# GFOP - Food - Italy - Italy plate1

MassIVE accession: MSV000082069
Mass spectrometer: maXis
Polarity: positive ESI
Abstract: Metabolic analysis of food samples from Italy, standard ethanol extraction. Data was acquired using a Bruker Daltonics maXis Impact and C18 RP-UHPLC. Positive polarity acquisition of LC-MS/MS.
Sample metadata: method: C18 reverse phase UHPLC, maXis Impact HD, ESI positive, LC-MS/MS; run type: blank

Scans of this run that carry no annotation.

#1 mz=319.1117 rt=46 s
319.1105 ... 999
271.1193 ... 427
272.1201 ... 76
121.0322 ... 27
261.0646 ... 26

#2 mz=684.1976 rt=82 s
463.1243 ... 999
464.1283 ... 229
622.0278 ... 137
343.0828 ... 115
465.1245 ... 87
143.0277 ... 46
244.0618 ... 27
266.0467 ... 27

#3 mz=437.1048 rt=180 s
371.0688 ... 999
279.0899 ... 529
204.0430 ... 368
156.0098 ... 296
335.0472 ... 266
353.0566 ... 257
124.0852 ... 210
372.0705 ... 156
307.0681 ... 119
298.0646 ... 98
303.0728 ... 95
280.0940 ... 91
186.0313 ... 84
317.0381 ... 81

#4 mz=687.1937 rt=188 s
409.1104 ... 999
301.0717 ... 589
185.0408 ... 211
410.1123 ... 176
247.0559 ... 151
302.0724 ... 98
279.0902 ... 43
411.1741 ... 37
409.1761 ... 28
303.0719 ... 24
297.1274 ... 20

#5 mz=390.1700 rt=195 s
70.0653 ... 999
279.0912 ... 965
204.0426 ... 470
112.0854 ... 289
156.0109 ... 232
124.0851 ... 180
186.0313 ... 152
108.0434 ... 119
280.0950 ... 101
300.1068 ... 84
216.0846 ... 83
331.1201 ... 82
213.1071 ... 69
267.1586 ... 51

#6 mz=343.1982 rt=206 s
202.1055 ... 999
145.0483 ... 667
123.1162 ... 236
203.1089 ... 108
102.0898 ... 103
162.0729 ... 65
228.1246 ... 59
101.0240 ... 50
243.1466 ... 47
81.0694 ... 35
324.2193 ... 31
146.0538 ... 31
128.1047 ... 28
84.0834 ... 27

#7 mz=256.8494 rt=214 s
85.0277 ... 999
144.1002 ... 172
201.1113 ... 103
102.0912 ... 35
129.0766 ... 31
202.1031 ... 25
145.0480 ... 24
99.0799 ... 24

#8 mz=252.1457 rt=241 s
137.0584 ... 999
110.0702 ... 442
136.1105 ... 162
156.0746 ... 160
95.0598 ... 117
122.0349 ... 108
122.0679 ... 92
189.1254 ... 86
175.1113 ... 77
138.0621 ... 75
164.0762 ... 56
152.0802 ... 56
157.0951 ... 54
111.0724 ... 53

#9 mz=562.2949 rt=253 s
263.1369 ... 999
120.0792 ... 304
253.1399 ... 254
536.2854 ... 247
226.1530 ... 246
373.2216 ... 180
264.1393 ... 168
376.0815 ... 136
166.0861 ... 135
326.1716 ... 128
70.0653 ... 125
129.1016 ... 123
197.1279 ... 123
181.0956 ... 106

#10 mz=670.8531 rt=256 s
201.1219 ... 999
173.1268 ... 646
634.3298 ... 616
300.1905 ... 615
270.1169 ... 302
217.1320 ... 280
635.3351 ... 256
136.0729 ... 247
365.2177 ... 160
301.1920 ... 142
337.2236 ... 140
502.2857 ... 127
474.2799 ... 118
480.2513 ... 114

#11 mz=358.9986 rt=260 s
204.0420 ... 999
124.0855 ... 747
187.9508 ... 411
185.9536 ... 373
186.0315 ... 360
235.9173 ... 289
212.1042 ... 279
358.9986 ... 270
233.9207 ... 214
357.0002 ... 176
171.9569 ... 130
122.0696 ... 111
169.9580 ... 102
172.9642 ... 101

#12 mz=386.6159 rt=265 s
123.0775 ... 999
124.0855 ... 331
366.1696 ... 302
137.0584 ... 187
179.0685 ... 129
310.0779 ... 128
367.1774 ... 107
277.0747 ... 105
153.0527 ... 96
202.1066 ... 74
118.0625 ... 74
122.0711 ... 71
186.0319 ... 64
147.0424 ... 63
